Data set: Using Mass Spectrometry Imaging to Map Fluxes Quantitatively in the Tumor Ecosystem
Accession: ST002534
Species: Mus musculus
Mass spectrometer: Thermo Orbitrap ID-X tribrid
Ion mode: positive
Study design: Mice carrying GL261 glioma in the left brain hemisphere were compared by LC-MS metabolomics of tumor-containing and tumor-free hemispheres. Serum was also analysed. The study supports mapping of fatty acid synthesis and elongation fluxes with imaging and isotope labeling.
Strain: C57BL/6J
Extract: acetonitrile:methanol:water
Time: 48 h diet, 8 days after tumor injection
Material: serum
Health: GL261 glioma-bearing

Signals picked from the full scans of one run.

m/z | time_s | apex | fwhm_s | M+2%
157.134 | 911 | 5.1e3 | 77 | -
208.133 | 911 | 4.1e3 | 39 | -
148.076 | 911 | 4.1e3 | 25 | -
173.081 | 914 | 4.2e3 | 57 | -
198.112 | 914 | 4.2e3 | 38 | -
237.148 | 914 | 3.0e3 | 25 | -
373.322 | 916 | 5.0e3 | 59 | -
209.117 | 916 | 4.0e3 | 27 | -
354.285 | 918 | 4.3e3 | 18 | -
184.133 | 918 | 4.3e3 | 61 | -
234.918 | 921 | 3.9e3 | 27 | -
640.785 | 923 | 3.6e3 | 18 | -
792.759 | 927 | 4.2e3 | 68 | -
185.081 | 932 | 3.1e3 | 18 | -
880.827 | 934 | 5.8e3 | 63 | -
108.044 | 934 | 5.7e3 | 95 | -
159.157 | 934 | 5.2e3 | 117 | -
211.169 | 934 | 3.9e3 | 32 | -
418.869 | 934 | 3.9e3 | 14 | -
107.951 | 934 | 3.9e3 | 11 | -
72.044 | 936 | 4.5e3 | 18 | -
275.988 | 936 | 4.5e3 | 97 | -
135.055 | 936 | 4.5e3 | 38 | -
122.970 | 936 | 4.2e3 | 45 | -
612.824 | 936 | 4.0e3 | 41 | -
566.846 | 939 | 4.2e3 | 11 | -
283.263 | 939 | 4.2e3 | 32 | -
704.863 | 941 | 2.7e4 | 88 | -
176.967 | 941 | 2.7e4 | 47 | -
453.343 | 941 | 4.4e3 | 45 | -
291.272 | 941 | 3.9e3 | 27 | -
572.850 | 945 | 4.4e3 | 25 | -
